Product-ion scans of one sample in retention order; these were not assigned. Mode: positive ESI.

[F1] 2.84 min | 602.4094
[57.0709,2]
[147.0823,3]
[159.0787,4]
[203.1050,37]
[233.1884,3]
[277.2131,3]
[435.3006,3]
[459.2924,2]
[473.2358,2]
[473.2556,2]
[537.8281,4]
[585.3759,29]
[593.8981,2]
[602.4062,100]

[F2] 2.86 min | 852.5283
[133.0885,3]
[175.0976,2]
[184.0734,12]
[219.1235,2]
[375.3357,3]
[545.1268,2]
[577.1670,5]
[604.1318,4]
[605.1642,3]
[634.1444,7]
[835.5770,8]
[835.5912,7]
[835.6027,9]
[852.5272,100]

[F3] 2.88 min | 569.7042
[88.1123,4]
[133.0857,4]
[147.0830,10]
[175.0998,3]
[233.1851,10]
[569.7025,100]

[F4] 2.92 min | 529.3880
[57.0729,5]
[89.0620,3]
[133.0844,5]
[165.0903,3]
[177.1092,3]
[233.1912,3]
[277.2171,4]
[321.2485,3]
[389.3394,3]
[408.7526,9]
[464.8152,20]
[512.3991,4]
[520.8769,5]
[529.3889,100]

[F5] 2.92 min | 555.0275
[89.0621,2]
[133.0861,1]
[277.2070,4]
[555.0284,100]

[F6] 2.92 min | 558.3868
[159.0772,12]
[203.1072,57]
[277.2121,3]
[391.2720,4]
[429.2108,4]
[429.2360,9]
[435.3015,4]
[493.8059,5]
[541.2495,7]
[541.2610,8]
[541.3521,57]
[541.3966,5]
[541.4268,6]
[558.3829,100]

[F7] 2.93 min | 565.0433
[57.0749,3]
[77.0384,3]
[121.0619,3]
[131.0715,3]
[211.1212,11]
[233.1892,15]
[259.2089,5]
[396.7767,6]
[565.0451,100]

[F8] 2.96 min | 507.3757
[57.0727,7]
[113.1365,2]
[121.0644,3]
[133.0855,6]
[233.1894,2]
[277.2150,9]
[378.2219,2]
[386.7389,12]
[389.3362,2]
[442.7986,24]
[498.8582,3]
[498.8903,3]
[503.3123,6]
[507.3761,100]

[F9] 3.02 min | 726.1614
[57.0757,11]
[73.0663,17]
[100.1118,100]
[103.0428,15]
[133.0826,56]
[191.0930,7]
[229.1211,22]
[233.1807,13]
[233.1941,26]
[277.2196,53]
[321.2396,9]
[335.2209,9]
[726.1595,53]

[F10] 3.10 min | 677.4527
[133.0869,2]
[147.0804,1]
[165.0918,1]
[177.1098,2]
[209.1112,1]
[233.1932,4]
[277.2182,5]
[547.3712,1]
[616.1736,3]
[617.1816,20]
[666.3846,3]
[668.9271,4]
[675.2805,2]
[677.4438,100]

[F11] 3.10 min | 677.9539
[57.0718,2]
[87.0483,2]
[133.0867,2]
[165.0878,2]
[175.0973,3]
[177.1093,2]
[177.1294,2]
[233.2004,1]
[255.1635,2]
[277.2104,7]
[546.3760,2]
[669.4304,3]
[669.4596,2]
[677.9511,100]

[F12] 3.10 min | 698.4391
[57.0721,1]
[121.0678,1]
[147.0773,2]
[165.0889,4]
[191.1016,1]
[233.1957,2]
[235.1399,1]
[249.0908,1]
[277.2082,1]
[277.2212,1]
[351.1362,1]
[454.7719,1]
[638.3147,1]
[698.4365,100]

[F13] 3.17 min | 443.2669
[309.2105,59]
[323.2257,100]
[365.2297,7]
[383.2410,44]
[383.2571,10]

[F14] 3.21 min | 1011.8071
[309.2136,9]
[383.2468,2]
[401.2556,2]
[653.5013,7]
[667.5141,100]
[727.4941,3]
[727.5240,2]
[727.5355,3]
[727.5517,7]
[951.7264,8]
[1011.8077,62]

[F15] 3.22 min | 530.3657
[121.0623,32]
[133.0896,13]
[277.2215,26]
[315.1837,14]
[316.1830,20]
[414.2974,31]
[415.3078,8]
[427.3070,24]
[513.4061,100]
[521.8555,35]

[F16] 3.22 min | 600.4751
[133.0869,7]
[219.1707,12]
[220.1772,19]
[221.1821,18]
[359.2079,9]
[415.2530,8]
[457.2963,3]
[471.3162,3]
[471.3428,7]
[527.3871,10]
[527.4077,3]
[583.3663,12]
[583.4531,17]
[600.4697,100]

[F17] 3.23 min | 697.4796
[88.1119,3]
[100.1134,12]
[637.2950,100]
[637.3152,54]

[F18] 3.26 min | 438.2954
[57.0730,1]
[94.9892,2]
[112.9985,16]
[169.0258,78]
[253.2684,3]
[421.2741,100]

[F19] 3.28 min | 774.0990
[59.0651,100]
[88.1125,89]

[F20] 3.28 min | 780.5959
[133.0858,1]
[177.1126,1]
[279.2227,1]
[321.2437,1]
[392.3503,1]
[538.3046,1]
[649.4332,1]
[649.4520,1]
[650.4446,4]
[651.4460,3]
[651.4663,2]
[762.5702,2]
[763.5708,6]
[780.5969,100]

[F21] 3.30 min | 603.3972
[57.0730,2]
[87.0456,1]
[121.0640,3]
[147.0809,1]
[165.0938,2]
[209.1161,1]
[233.1900,5]
[277.2187,5]
[321.2434,1]
[482.7584,2]
[538.8181,2]
[545.2576,1]
[601.4694,1]
[603.3965,100]

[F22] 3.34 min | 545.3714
[57.0767,2]
[87.0446,2]
[121.0715,3]
[133.1002,3]
[165.0898,3]
[233.1905,8]
[259.2080,2]
[321.2312,5]
[335.2291,1]
[528.3962,7]
[545.3682,100]

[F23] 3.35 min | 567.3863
[121.0644,5]
[133.0741,3]
[147.0785,3]
[165.0926,4]
[175.0909,2]
[219.1716,5]
[233.1903,6]
[263.1908,3]
[277.2123,4]
[488.3463,3]
[493.8152,2]
[502.8008,2]
[558.8751,4]
[567.3840,100]

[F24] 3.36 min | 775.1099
[184.0706,17]
[603.4032,62]
[693.4984,100]

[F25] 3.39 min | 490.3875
[83.0910,31]
[100.1132,100]
[133.0866,12]
[361.2004,68]
[455.3353,8]
[473.3396,81]

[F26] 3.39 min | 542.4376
[89.0555,2]
[119.0517,2]
[121.0660,5]
[133.0864,5]
[165.0915,5]
[209.1133,3]
[307.2292,4]
[315.1833,26]
[371.2438,5]
[413.2887,28]
[413.3272,2]
[427.3037,19]
[525.4092,26]
[542.4422,100]

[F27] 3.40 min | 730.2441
[59.0665,100]
[133.0899,19]
[175.0912,65]
[278.2214,54]

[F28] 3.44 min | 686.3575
[559.3895,63]
[625.1510,100]

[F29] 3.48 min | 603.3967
[57.0737,2]
[121.0666,3]
[147.0792,3]
[165.0916,3]
[233.1898,5]
[277.2162,5]
[361.2146,2]
[473.3354,8]
[474.3412,3]
[586.4489,2]
[586.4692,2]
[594.9124,3]
[601.4599,5]
[603.3969,100]

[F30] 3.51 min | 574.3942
[57.0736,5]
[121.0663,6]
[133.0871,2]
[147.0813,3]
[165.0922,5]
[177.1143,2]
[209.1186,2]
[233.1910,10]
[277.2179,12]
[321.2425,2]
[453.7570,4]
[509.8183,3]
[572.5610,2]
[574.3938,100]

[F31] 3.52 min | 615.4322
[100.1124,9]
[103.0425,38]
[121.0689,35]
[131.0779,11]
[210.1208,10]
[233.1843,14]
[235.1212,11]
[315.1833,48]
[316.1791,14]
[373.1904,67]
[374.1896,88]
[485.3068,15]
[486.3135,100]
[495.2353,16]

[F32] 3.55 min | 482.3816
[57.0780,1]
[119.0481,5]
[165.0914,10]
[223.0960,66]
[223.1144,9]
[241.1106,23]
[335.2200,61]
[447.3523,22]
[482.3797,100]

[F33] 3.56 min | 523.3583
[57.0788,3]
[87.0481,3]
[121.0702,6]
[135.0887,2]
[523.3588,100]

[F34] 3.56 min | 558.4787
[121.0666,6]
[133.0858,10]
[165.0878,6]
[166.0936,6]
[179.1145,8]
[209.1171,11]
[278.2188,7]
[315.1816,19]
[316.1809,58]
[317.1889,31]
[427.3046,6]
[428.3106,55]
[429.3119,100]
[541.4374,68]

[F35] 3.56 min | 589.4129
[57.0731,2]
[89.0621,1]
[121.0648,1]
[147.0809,1]
[165.0895,2]
[175.1033,3]
[209.1148,1]
[233.1935,4]
[277.2183,7]
[383.2854,2]
[468.7586,2]
[516.3610,2]
[524.8419,1]
[589.4166,100]

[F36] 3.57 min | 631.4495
[147.0802,32]
[631.4578,100]

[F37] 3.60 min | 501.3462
[57.0714,3]
[89.0576,1]
[191.1115,7]
[277.2165,4]
[501.3475,100]

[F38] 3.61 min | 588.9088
[57.0725,6]
[133.0919,7]
[147.0807,10]
[277.2094,9]
[588.9105,100]

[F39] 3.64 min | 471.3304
[165.0908,4]
[209.1161,10]
[277.2057,6]
[321.2332,12]
[359.1920,19]
[359.2090,63]
[471.3362,100]

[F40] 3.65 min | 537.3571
[57.0724,2]
[121.0640,2]
[145.0446,1]
[165.0878,2]
[227.1224,1]
[233.1849,3]
[277.2150,4]
[277.2311,1]
[403.3017,1]
[416.7151,1]
[472.7889,2]
[520.3558,1]
[535.6568,1]
[537.3523,100]

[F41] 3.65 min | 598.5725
[59.0618,4]
[71.0871,3]
[133.0645,2]
[329.1627,3]
[336.1737,4]
[405.3713,100]
[429.3715,9]
[429.3892,3]
[447.3898,6]
[470.3746,6]
[471.3345,19]
[509.3599,4]
[545.3814,23]
[581.3965,13]

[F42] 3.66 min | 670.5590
[88.1130,15]
[175.0997,1]
[409.0476,1]
[409.0733,1]
[485.0886,1]
[541.1434,2]
[541.1643,3]
[597.2187,11]
[653.2798,27]
[670.5582,100]

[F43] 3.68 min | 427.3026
[233.1899,5]
[297.1510,5]
[315.1861,61]
[410.2766,25]
[427.3044,100]

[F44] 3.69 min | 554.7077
[57.0729,40]
[59.0630,42]
[233.1880,48]
[234.1917,24]
[279.2272,26]
[315.1886,28]
[385.2995,77]
[403.2971,55]
[427.3157,49]
[428.3244,32]
[433.2519,82]
[433.7410,24]
[537.3641,100]
[537.4037,86]

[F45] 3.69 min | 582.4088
[87.0427,5]
[88.1146,12]
[88.1245,2]
[559.3835,6]
[561.4300,9]
[582.4083,100]

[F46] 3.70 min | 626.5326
[88.0774,1]
[88.1131,27]
[626.5333,100]

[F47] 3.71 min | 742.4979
[57.0709,26]
[211.1708,100]
[233.1905,79]
[562.4120,82]
[583.4515,83]

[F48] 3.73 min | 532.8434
[89.0611,10]
[121.0660,15]
[133.0850,12]
[165.0910,11]
[177.1123,9]
[209.1207,5]
[233.1881,17]
[277.2195,20]
[321.2474,6]
[359.2123,6]
[403.2353,32]
[451.2435,7]
[515.3581,100]
[532.8451,64]

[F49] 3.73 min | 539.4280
[121.0660,11]
[133.0854,8]
[147.0822,7]
[165.0921,9]
[177.1221,2]
[209.1215,8]
[227.1185,5]
[277.2190,17]
[315.1810,62]
[321.2386,6]
[427.3048,100]
[427.3291,4]
[530.8269,6]
[539.4248,99]

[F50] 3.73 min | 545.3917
[57.0728,2]
[57.0875,1]
[93.0664,1]
[121.0617,1]
[121.0708,1]
[133.0774,1]
[165.0866,4]
[191.1000,1]
[209.1130,1]
[209.1229,3]
[233.1903,5]
[259.2079,1]
[277.2147,8]
[545.3932,100]

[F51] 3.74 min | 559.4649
[121.0639,2]
[133.0881,2]
[166.0942,2]
[315.1807,4]
[316.1821,7]
[317.1856,14]
[318.1907,10]
[427.3062,2]
[428.3099,7]
[429.3106,19]
[430.3112,18]
[542.4316,8]
[542.4536,3]
[559.4648,100]

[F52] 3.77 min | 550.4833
[83.0878,2]
[100.1134,19]
[369.1246,1]
[490.2716,1]
[550.4819,100]

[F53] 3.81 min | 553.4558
[57.0770,1]
[59.0623,12]
[87.0463,1]
[132.0695,1]
[233.1950,1]
[278.2171,1]
[553.4576,100]

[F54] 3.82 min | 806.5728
[149.0978,2]
[177.1106,1]
[179.1063,2]
[184.0716,16]
[264.0934,1]
[335.2255,2]
[418.3880,1]
[487.3080,1]
[565.2170,4]
[647.4724,2]
[655.3892,5]
[788.5237,5]
[806.5625,100]

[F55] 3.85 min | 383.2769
[57.0711,11]
[121.0642,32]
[133.0848,17]
[172.9734,6]
[271.1518,100]
[271.1651,75]

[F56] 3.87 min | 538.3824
[88.0776,95]
[88.1113,100]
[199.0862,23]

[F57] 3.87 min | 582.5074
[88.0790,3]
[88.1134,26]
[580.5557,2]
[582.5057,100]

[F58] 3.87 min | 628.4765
[121.0647,1]
[133.0857,1]
[165.0895,2]
[177.1095,1]
[209.1168,1]
[233.1883,1]
[253.1432,1]
[277.2163,2]
[359.2054,15]
[387.2008,1]
[471.3291,11]
[499.3260,1]
[626.4764,1]
[628.4764,100]

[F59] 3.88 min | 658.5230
[133.0873,3]
[147.0813,2]
[165.0916,2]
[177.1106,2]
[291.2287,3]
[297.1687,1]
[335.2505,1]
[403.2292,2]
[403.2413,5]
[515.3552,7]
[529.3740,20]
[641.4904,12]
[641.5197,2]
[658.5219,100]

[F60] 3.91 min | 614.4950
[121.0637,2]
[133.0870,4]
[165.0866,3]
[233.1845,2]
[275.2432,3]
[291.2261,2]
[359.2055,12]
[471.3140,5]
[471.3342,7]
[485.3438,6]
[485.3689,5]
[597.4464,2]
[597.4735,12]
[614.4960,100]

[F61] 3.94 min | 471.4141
[121.0666,7]
[122.0663,5]
[165.0916,13]
[166.0887,4]
[227.1253,15]
[228.1310,14]
[229.1321,32]
[230.1313,17]
[340.2644,5]
[341.2668,10]
[471.4174,100]

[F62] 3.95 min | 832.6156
[101.0589,2]
[413.2746,1]
[772.4411,1]
[814.5493,2]
[832.6075,100]

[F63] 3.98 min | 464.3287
[57.0715,1]
[87.0427,1]
[103.0403,1]
[119.0872,1]
[121.0597,2]
[133.0892,1]
[175.1029,1]
[209.1261,1]
[233.1840,4]
[233.2075,2]
[259.2096,2]
[275.2220,1]
[277.2167,6]
[464.3297,100]

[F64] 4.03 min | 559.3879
[559.0335,10]
[559.2606,3]
[559.3851,100]
[559.8766,7]

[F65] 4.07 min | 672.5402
[100.1103,2]
[177.0928,4]
[177.1087,3]
[305.2521,2]
[403.2329,4]
[403.2505,3]
[515.3619,4]
[529.3558,5]
[529.3844,5]
[543.4059,9]
[573.3129,7]
[655.5067,14]
[655.5463,3]
[672.5356,100]

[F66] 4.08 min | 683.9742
[57.0722,1]
[121.0670,3]
[131.0675,4]
[147.0763,6]
[683.9690,100]

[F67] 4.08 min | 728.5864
[89.0617,18]
[100.1194,18]
[133.0871,19]
[163.1156,8]
[165.0896,11]
[175.0869,12]
[177.1021,24]
[277.2115,10]
[444.3407,25]
[459.2669,19]
[487.2760,20]
[599.4075,65]
[711.5649,100]

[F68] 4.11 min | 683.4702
[87.0476,2]
[121.0586,2]
[177.1139,2]
[219.1721,2]
[233.1917,2]
[275.2354,2]
[277.2104,4]
[532.2748,1]
[541.7912,2]
[642.2769,3]
[666.3361,13]
[683.4664,100]

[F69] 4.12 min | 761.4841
[179.1063,5]
[203.1430,3]
[219.1738,88]
[617.4205,1]
[618.4342,1]
[632.3184,2]
[688.3941,4]
[744.4495,10]
[744.5622,2]
[761.4838,100]

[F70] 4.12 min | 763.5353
[179.1081,8]
[180.1122,6]
[203.1452,7]
[219.1732,99]
[220.1755,100]
[221.1846,22]
[233.1918,5]
[616.1787,12]
[633.3405,4]
[634.3372,15]
[690.3790,4]
[698.9368,6]
[746.4570,33]
[746.5408,4]

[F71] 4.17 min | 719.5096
[89.0611,24]
[100.1180,25]
[121.0620,18]
[133.0824,43]
[147.0815,20]
[177.1089,22]
[654.9393,43]
[710.5041,89]
[710.9876,22]
[711.0109,100]

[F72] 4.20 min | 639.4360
[89.0636,8]
[99.1193,1]
[121.0637,3]
[233.1877,5]
[622.2863,3]
[622.3074,3]
[639.4453,100]

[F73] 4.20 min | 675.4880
[133.0903,5]
[610.9292,8]
[658.4656,4]
[666.9787,20]
[667.4673,4]
[675.4882,100]

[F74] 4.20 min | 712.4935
[57.0725,1]
[121.0676,2]
[131.0676,1]
[133.0721,1]
[133.0842,1]
[147.0825,1]
[191.0901,1]
[221.1545,1]
[225.1838,3]
[233.1945,2]
[259.2091,2]
[277.2103,5]
[333.2826,2]
[712.4880,100]

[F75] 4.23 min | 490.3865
[55.0593,2]
[83.0890,9]
[100.1125,53]
[149.0224,4]
[279.2312,1]
[391.2805,3]
[473.3109,3]
[473.3254,22]
[490.3851,100]

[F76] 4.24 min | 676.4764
[57.0739,2]
[133.0887,2]
[177.0992,2]
[179.0707,3]
[245.1922,2]
[277.1843,5]
[277.2199,2]
[291.1952,4]
[616.1785,22]
[641.4440,8]
[659.4767,11]
[667.4640,5]
[667.9803,2]
[676.4797,100]

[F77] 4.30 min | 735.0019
[121.0648,6]
[135.0446,5]
[165.0909,8]
[179.0702,28]
[207.1024,6]
[209.1177,5]
[233.1899,14]
[277.2158,24]
[291.1960,52]
[321.2410,6]
[493.2429,9]
[605.3661,16]
[717.4880,6]
[735.0035,100]

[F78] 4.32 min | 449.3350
[59.0628,37]
[449.3375,100]

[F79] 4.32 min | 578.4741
[83.0853,3]
[100.1133,24]
[121.0684,3]
[123.0784,2]
[133.0883,2]
[177.1145,2]
[178.1171,2]
[277.2214,5]
[278.2204,10]
[279.2226,2]
[449.2442,2]
[449.2665,3]
[561.3860,36]
[578.4770,100]

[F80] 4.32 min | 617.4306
[57.0709,2]
[133.0838,2]
[147.0825,1]
[165.0910,1]
[209.1231,3]
[235.1151,3]
[275.2448,6]
[277.2094,4]
[558.1599,1]
[558.1915,2]
[617.4277,100]

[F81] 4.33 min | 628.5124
[89.0656,2]
[121.0630,2]
[133.0835,2]
[177.0920,2]
[177.1108,2]
[291.2288,7]
[359.2060,6]
[417.3752,4]
[485.3473,22]
[499.3424,2]
[499.3636,2]
[611.4240,4]
[611.4846,32]
[628.5135,100]

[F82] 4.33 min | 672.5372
[57.0724,1]
[131.0668,1]
[133.0842,2]
[165.0869,1]
[185.1331,1]
[235.1411,1]
[273.2206,1]
[291.2301,3]
[403.2298,4]
[417.3652,3]
[525.3159,1]
[529.3698,21]
[655.5098,16]
[672.5317,100]

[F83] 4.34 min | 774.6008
[184.0727,24]
[321.2403,1]
[633.5265,1]
[645.4586,1]
[756.5509,100]
[757.5547,2]
[757.5880,2]
[772.0995,1]

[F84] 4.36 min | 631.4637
[133.0643,10]
[177.1135,4]
[191.1066,1]
[221.1449,3]
[265.1576,4]
[311.1980,5]
[327.2030,7]
[558.3818,4]
[558.8822,9]
[566.8993,19]
[622.9487,30]
[622.9774,5]
[623.4284,5]
[631.4600,100]

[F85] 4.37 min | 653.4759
[57.0736,8]
[89.0609,5]
[121.0784,4]
[133.0851,8]
[165.0892,4]
[177.1079,2]
[209.1123,3]
[213.0854,5]
[262.9879,2]
[277.2161,10]
[447.1638,10]
[644.9512,9]
[644.9709,3]
[653.4828,100]

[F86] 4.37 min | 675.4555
[57.0741,1]
[133.0854,1]
[147.0850,2]
[658.4609,3]
[673.3115,1]
[675.4486,100]

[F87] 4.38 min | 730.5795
[133.0857,4]
[147.0806,1]
[165.0883,1]
[177.1142,1]
[221.1391,2]
[447.2627,4]
[559.3619,2]
[559.3866,6]
[573.4024,1]
[601.4238,4]
[601.4410,1]
[713.5450,8]
[713.5948,2]
[730.5807,100]

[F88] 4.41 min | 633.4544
[598.4256,2]
[633.4606,100]

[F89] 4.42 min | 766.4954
[133.0859,1]
[149.0945,1]
[175.0948,3]
[233.1848,4]
[234.1968,1]
[277.2114,2]
[278.2296,1]
[322.2537,1]
[660.4402,1]
[731.4564,1]
[749.4648,3]
[749.4957,1]
[749.5383,1]
[766.5031,100]

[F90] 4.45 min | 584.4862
[121.0645,4]
[133.0886,3]
[135.0800,3]
[165.0877,4]
[177.0924,10]
[291.2287,8]
[315.1794,11]
[371.2038,3]
[441.3187,58]
[441.3635,2]
[455.3256,2]
[567.4305,4]
[567.4580,36]
[584.4829,100]

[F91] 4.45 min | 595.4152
[159.0743,12]
[163.1093,2]
[595.4174,100]

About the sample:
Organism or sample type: Rattus norvegicus
Strain: high capacity runner (HCR)
Method: positive mode
Material: isolated skeletal muscle mitochondria (gastrocnemius)
Treatment: 10 minutes exercise
Title: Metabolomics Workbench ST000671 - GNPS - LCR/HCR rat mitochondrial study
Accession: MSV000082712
